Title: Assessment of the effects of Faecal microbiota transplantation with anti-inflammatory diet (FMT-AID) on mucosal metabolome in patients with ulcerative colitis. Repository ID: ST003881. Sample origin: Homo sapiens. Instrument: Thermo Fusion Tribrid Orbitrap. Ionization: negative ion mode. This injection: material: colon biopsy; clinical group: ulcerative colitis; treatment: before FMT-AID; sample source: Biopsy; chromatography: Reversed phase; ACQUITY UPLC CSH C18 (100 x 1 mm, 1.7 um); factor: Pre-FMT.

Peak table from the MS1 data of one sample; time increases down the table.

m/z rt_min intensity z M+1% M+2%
572.482 11.71 1.0e5 1 35 27
580.362 11.71 5.8e4 1 29 -
597.305 11.71 5.2e4 - - -
562.225 11.71 3.0e4 - - -
408.216 11.71 2.8e4 - - -
508.341 11.71 2.5e4 - - -
850.561 11.71 1.7e4 - - -
269.131 11.71 1.5e4 - - -
312.973 11.71 1.4e4 - - -
467.278 11.71 1.0e4 - - -
441.253 11.71 9.2e3 - - -
298.247 11.71 9.1e3 - - -
140.035 11.71 8.8e3 - - -
72.993 11.71 8.8e3 - - -
810.530 11.71 7.5e3 - - -
530.287 11.74 1.3e5 1 25 -
592.257 11.74 3.7e4 1 34 -
462.280 11.74 3.2e4 1 40 -
392.208 11.74 1.7e4 - - -
600.504 11.74 1.6e4 - - -
598.274 11.74 1.3e4 - - -
353.306 11.74 1.2e4 - - -
738.509 11.74 1.2e4 - - -
894.549 11.74 1.2e4 - - -
462.324 11.74 1.1e4 - - -
410.270 11.74 9.8e3 - - -
550.315 11.74 9.2e3 - - -
492.310 11.77 8.2e4 1 27 -
341.179 11.77 5.4e4 1 25 -
494.326 11.77 3.2e4 - - -
353.143 11.80 4.4e4 - - -
253.217 11.80 2.8e4 - - -
548.298 11.80 2.5e4 - - -
401.148 11.80 1.4e4 - - -
265.141 11.80 1.3e4 - - -
610.268 11.80 7.6e3 - - -
309.175 11.83 9.4e4 - - -
412.192 11.83 3.9e4 - - -
91.013 11.83 3.2e4 - - -
160.977 11.83 2.7e4 - - -
130.947 11.83 1.9e4 - - -
397.227 11.83 1.7e4 - - -
393.241 11.83 1.6e4 - - -
174.961 11.83 1.6e4 - - -
291.164 11.83 1.5e4 - - -
872.565 11.83 1.1e4 - - -
667.533 11.83 6.9e3 - - -
353.201 11.86 4.0e4 - - -
339.164 11.86 3.1e4 - - -
156.996 11.86 1.3e4 - - -
68.996 11.86 1.2e4 - - -
196.922 11.86 1.2e4 - - -
254.623 11.86 9.9e3 - - -
429.195 11.89 9.8e4 1 19 -
302.634 11.89 4.6e4 2 34 -
102.933 11.89 3.6e4 - - -
449.055 11.89 2.0e4 - - -
474.192 11.89 1.3e4 - - -
307.159 11.89 1.1e4 - - -
150.934 11.89 9.3e3 - - -
159.979 11.89 9.1e3 - - -
309.102 11.89 8.7e3 - - -
285.080 11.89 7.8e3 - - -
146.923 11.92 1.0e5 - - -
194.924 11.92 8.0e4 - - -
552.367 11.92 6.2e4 1 35 -
322.887 11.92 5.7e4 - - -
379.156 11.92 5.2e4 1 21 -
259.028 11.92 4.9e4 - - -
333.136 11.92 4.6e4 - - -
148.919 11.92 4.3e4 - - -
393.172 11.92 4.0e4 - - -
407.188 11.92 2.6e4 - - -
324.882 11.92 2.4e4 - - -
226.966 11.92 2.3e4 - - -
174.952 11.92 1.6e4 - - -
246.937 11.92 1.5e4 - - -
518.287 11.92 1.5e4 - - -
441.127 11.92 1.3e4 - - -
281.143 11.92 1.3e4 - - -
510.253 11.92 1.1e4 - - -
213.964 11.92 9.6e3 - - -
113.926 11.94 1.2e5 - - -
372.902 11.94 1.1e5 - - -
464.315 11.94 6.6e4 1 21 -
260.916 11.94 6.1e4 - - -
328.881 11.94 3.5e4 - - -
419.240 11.94 3.4e4 - - -
390.874 11.94 3.2e4 - - -
194.906 11.94 2.6e4 - - -
172.991 11.94 2.0e4 - - -
100.926 11.94 2.0e4 - - -
100.935 11.94 1.9e4 - - -
379.122 11.94 1.8e4 - - -
100.922 11.94 1.8e4 - - -
172.958 11.94 1.8e4 - - -
311.935 11.94 1.6e4 - - -
134.922 11.94 1.5e4 - - -
230.997 11.94 1.5e4 - - -
502.860 11.94 1.5e4 - - -
434.872 11.94 1.5e4 - - -
541.334 11.94 1.4e4 - - -
392.870 11.94 1.2e4 - - -
174.931 11.94 1.2e4 - - -
308.907 11.94 1.1e4 - - -
244.948 11.94 1.0e4 - - -
174.960 11.94 1.0e4 - - -
427.111 11.94 7.8e3 - - -
319.890 11.94 7.7e3 - - -
98.939 11.97 1.2e5 - - -
198.923 11.97 1.0e5 - - -
154.933 11.97 8.5e4 - - -
132.942 11.97 7.9e4 - - -
102.932 11.97 7.6e4 - - -
266.910 11.97 6.2e4 - - -
156.930 11.97 5.5e4 - - -
133.923 11.97 5.1e4 - - -
190.891 11.97 4.5e4 - - -
202.918 11.97 3.7e4 - - -
110.943 11.97 3.5e4 - - -
146.901 11.97 3.1e4 - - -
268.907 11.97 3.0e4 - - -
130.929 11.97 2.6e4 - - -
365.141 11.97 2.6e4 - - -
138.869 11.97 2.6e4 - - -
334.898 11.97 2.5e4 - - -
262.912 11.97 2.5e4 - - -
270.906 11.97 2.5e4 - - -
396.891 11.97 2.4e4 - - -
148.939 11.97 2.3e4 - - -
112.940 11.97 2.1e4 - - -
130.960 11.97 1.8e4 - - -
336.895 11.97 1.7e4 - - -
115.934 11.97 1.6e4 - - -
171.012 11.97 1.3e4 - - -
148.900 11.97 1.2e4 - - -
218.972 11.97 1.1e4 - - -
83.931 11.97 1.1e4 - - -
187.942 11.97 9.9e3 - - -
324.869 11.97 9.8e3 - - -
367.159 11.97 9.7e3 - - -
180.862 12.00 8.6e4 - - -
178.865 12.00 6.8e4 - - -
117.919 12.00 6.4e4 - - -
200.920 12.00 6.4e4 - - -
136.872 12.00 5.8e4 - - -
134.875 12.00 5.4e4 - - -
188.894 12.00 4.5e4 - - -
328.904 12.00 3.9e4 - - -
158.928 12.00 3.4e4 - - -
166.994 12.00 3.3e4 - - -
144.904 12.00 3.1e4 - - -
182.859 12.00 2.8e4 - - -
256.881 12.00 2.2e4 - - -
258.878 12.00 2.2e4 - - -
458.862 12.00 2.2e4 - - -
330.878 12.00 2.2e4 - - -
182.861 12.00 2.1e4 - - -
402.885 12.00 2.0e4 - - -
192.890 12.00 1.8e4 - - -
184.858 12.00 1.8e4 - - -
138.871 12.00 1.8e4 - - -
159.947 12.00 1.7e4 - - -
288.937 12.00 1.4e4 - - -
414.890 12.00 1.4e4 - - -
114.939 12.00 1.3e4 - - -
104.929 12.00 1.3e4 - - -
396.868 12.00 1.2e4 - - -
117.936 12.00 1.0e4 - - -
404.882 12.00 9.6e3 - - -
395.106 12.00 9.5e3 - - -
168.836 12.03 7.4e4 - - -
91.013 12.03 2.9e4 - - -
131.947 12.03 2.9e4 - - -
172.832 12.03 2.3e4 - - -
240.075 12.03 1.2e4 - - -
388.874 12.03 1.2e4 - - -
606.275 12.03 1.2e4 - - -
140.868 12.03 1.1e4 - - -
338.893 12.03 8.1e3 - - -
373.905 12.03 7.8e3 - - -
170.833 12.06 1.0e5 - - -
440.889 12.06 7.2e4 - - -
154.974 12.06 6.3e4 - - -
172.830 12.06 5.7e4 - - -
287.612 12.06 2.2e4 - - -
328.890 12.06 2.0e4 - - -
330.899 12.06 1.5e4 - - -
224.062 12.06 1.3e4 - - -
174.827 12.06 1.2e4 - - -
126.979 12.06 1.2e4 - - -
257.919 12.06 1.1e4 - - -
398.887 12.06 8.5e3 - - -
246.075 12.09 6.0e4 - - -
244.972 12.09 5.9e4 - - -
446.906 12.09 5.7e4 - - -
300.902 12.09 4.1e4 - - -
185.038 12.09 3.4e4 - - -
260.902 12.09 3.3e4 - - -
174.829 12.09 2.4e4 - - -
117.925 12.09 2.1e4 - - -
315.127 12.09 2.1e4 - - -
100.936 12.09 1.8e4 - - -
100.922 12.09 1.6e4 - - -
460.857 12.09 1.0e4 - - -
314.055 12.09 9.7e3 - - -
250.888 12.09 9.7e3 - - -
482.877 12.09 8.9e3 - - -
124.894 12.09 8.3e3 - - -
334.907 12.09 8.0e3 - - -
232.561 12.12 5.1e4 - - -
508.877 12.12 4.6e4 - - -
270.971 12.12 4.1e4 - - -
514.893 12.12 3.1e4 - - -
128.959 12.12 2.6e4 - - -
294.954 12.12 1.9e4 - - -
236.026 12.12 1.8e4 - - -
251.031 12.12 1.7e4 - - -
136.894 12.12 1.7e4 - - -
320.953 12.12 1.6e4 - - -
216.977 12.12 1.3e4 - - -
396.877 12.12 1.0e4 - - -
526.849 12.12 9.9e3 - - -
638.835 12.12 9.5e3 - - -
181.977 12.12 8.8e3 - - -
318.875 12.12 8.6e3 - - -
280.104 12.12 7.7e3 - - -
243.033 12.12 7.6e3 - - -
462.880 12.12 7.3e3 - - -
192.993 12.15 5.5e4 - - -
198.932 12.15 4.7e4 - - -
242.976 12.15 3.4e4 - - -
145.923 12.15 3.2e4 - - -
368.890 12.15 3.0e4 - - -
234.912 12.15 2.0e4 - - -
204.957 12.15 1.9e4 - - -
142.929 12.15 1.5e4 - - -
203.499 12.15 1.5e4 - - -
302.899 12.15 1.5e4 - - -
248.073 12.15 1.4e4 - - -
323.125 12.15 1.2e4 - - -
246.062 12.15 1.2e4 - - -
362.873 12.15 1.1e4 - - -
247.065 12.15 1.1e4 - - -
334.969 12.15 1.0e4 - - -
184.950 12.15 1.0e4 - - -
254.073 12.15 9.7e3 - - -
262.070 12.15 9.6e3 - - -
264.935 12.15 8.7e3 - - -
159.979 12.15 8.6e3 - - -
256.992 12.15 8.5e3 - - -
498.848 12.15 8.2e3 - - -
94.981 12.15 7.7e3 - - -
152.978 12.18 7.5e4 - - -
267.044 12.18 7.2e4 2 21 -
231.052 12.18 4.8e4 - - -
384.936 12.18 3.3e4 - - -
259.934 12.18 2.1e4 - - -
266.053 12.18 1.5e4 - - -
182.900 12.18 1.5e4 - - -
202.961 12.18 1.3e4 - - -
115.935 12.18 1.3e4 - - -
222.948 12.18 1.1e4 - - -
327.921 12.18 1.1e4 - - -
245.565 12.18 9.6e3 - - -
162.934 12.18 9.3e3 - - -
140.986 12.21 1.0e5 - - -
306.919 12.21 2.8e4 - - -
91.002 12.21 2.8e4 - - -
258.021 12.21 2.5e4 - - -
254.054 12.21 2.4e4 - - -
233.057 12.21 2.4e4 - - -
238.078 12.21 1.5e4 - - -
253.919 12.21 1.4e4 - - -
570.847 12.21 1.3e4 - - -
130.941 12.21 1.3e4 - - -
582.881 12.21 1.2e4 - - -
644.851 12.21 1.2e4 - - -
246.577 12.21 1.2e4 - - -
202.997 12.24 8.6e4 - - -
266.036 12.24 4.9e4 2 24 -
576.864 12.24 2.4e4 - - -
436.877 12.24 1.7e4 - - -
284.878 12.24 1.4e4 - - -
374.907 12.24 1.3e4 - - -
266.919 12.24 1.3e4 - - -
136.863 12.24 1.2e4 - - -
442.894 12.24 1.1e4 - - -
112.972 12.24 1.1e4 - - -
197.963 12.24 8.1e3 - - -
357.922 12.24 7.8e3 - - -
197.022 12.24 7.5e3 - - -
200.859 12.24 7.1e3 - - -
150.983 12.27 2.3e4 - - -
266.018 12.27 2.3e4 - - -
280.938 12.27 1.9e4 - - -
188.903 12.27 1.6e4 - - -
504.865 12.27 1.1e4 - - -
164.998 12.27 1.0e4 - - -
195.953 12.27 1.0e4 - - -
178.963 12.27 9.8e3 - - -
252.039 12.27 9.6e3 - - -
566.835 12.27 7.1e3 - - -
215.922 12.30 7.4e4 - - -
256.955 12.30 7.1e4 - - -
232.915 12.30 5.8e4 - - -
238.932 12.30 3.7e4 - - -
228.960 12.30 3.6e4 - - -
294.885 12.30 1.7e4 - - -
112.972 12.30 1.1e4 - - -
177.903 12.30 1.1e4 - - -
216.922 12.30 9.0e3 - - -
216.854 12.30 6.4e3 - - -
173.539 12.33 2.2e4 - - -
185.911 12.33 2.0e4 - - -
207.968 12.33 2.0e4 - - -
116.926 12.33 1.2e4 - - -
370.887 12.33 1.1e4 - - -
114.056 12.33 9.8e3 - - -
306.938 12.36 2.1e4 - - -
339.878 12.36 1.2e4 - - -
349.907 12.36 9.6e3 - - -
112.999 12.39 1.5e4 - - -
226.996 12.39 1.5e4 - - -
116.943 12.39 9.5e3 - - -
331.846 12.39 8.1e3 - - -
119.947 12.42 8.0e4 - - -
104.954 12.42 6.6e4 - - -
177.957 12.42 2.9e4 - - -
136.964 12.42 1.8e4 - - -
279.867 12.42 1.4e4 - - -
329.849 12.42 1.2e4 - - -
154.898 12.42 1.2e4 - - -
299.924 12.42 9.9e3 - - -
323.029 12.42 7.9e3 - - -
290.874 12.42 6.7e3 - - -
82.972 12.45 2.6e4 - - -
121.944 12.45 2.5e4 - - -
92.928 12.45 2.3e4 - - -
450.080 12.45 1.3e4 - - -
116.914 12.45 1.2e4 - - -
243.890 12.45 1.1e4 - - -
222.985 12.45 8.2e3 - - -
289.896 12.45 7.6e3 - - -
176.884 12.45 7.0e3 - - -
211.918 12.48 5.2e4 - - -
271.929 12.48 1.6e4 - - -
257.007 12.48 1.4e4 - - -
207.015 12.48 1.3e4 - - -
131.951 12.48 9.8e3 - - -
174.961 12.48 8.7e3 - - -
297.862 12.48 6.5e3 - - -
222.950 12.51 1.9e4 - - -
94.925 12.51 1.8e4 - - -
165.894 12.51 1.6e4 - - -
289.934 12.51 1.6e4 - - -
233.861 12.51 1.2e4 - - -
351.905 12.51 1.1e4 - - -
235.858 12.51 8.8e3 - - -
249.964 12.51 7.9e3 - - -
375.845 12.51 6.6e3 - - -
138.980 12.54 2.8e4 - - -
112.999 12.54 1.7e4 - - -
170.871 12.54 1.7e4 - - -
324.529 12.54 1.4e4 - - -
269.845 12.54 1.0e4 - - -
171.043 12.54 8.9e3 - - -
166.924 12.57 5.9e4 - - -
90.994 12.57 4.3e4 - - -
438.567 12.57 1.9e4 - - -
89.015 12.57 1.1e4 - - -
304.526 12.57 8.3e3 - - -
222.886 12.57 6.4e3 - - -
134.894 12.60 1.1e5 - - -
193.952 12.60 2.3e4 - - -
203.886 12.60 1.8e4 - - -
547.958 12.60 1.8e4 - - -
221.010 12.60 1.6e4 - - -
171.831 12.60 9.9e3 - - -
118.051 12.60 8.2e3 - - -
163.897 12.63 4.5e4 - - -
219.952 12.63 3.2e4 - - -
91.001 12.63 2.9e4 - - -
201.889 12.63 2.5e4 - - -
127.870 12.63 1.2e4 - - -
143.935 12.63 8.2e3 - - -
132.868 12.66 8.3e4 - - -
265.851 12.66 7.6e4 - - -
91.013 12.66 4.1e4 - - -
136.863 12.66 2.3e4 - - -
322.114 12.66 1.9e4 - - -
458.078 12.66 1.8e4 - - -
240.929 12.66 1.2e4 - - -
172.868 12.66 1.1e4 - - -
261.939 12.66 7.9e3 - - -
182.897 12.66 7.4e3 - - -
267.848 12.69 5.4e4 - - -
134.865 12.69 4.7e4 - - -
160.842 12.69 3.4e4 - - -
180.900 12.69 2.1e4 - - -
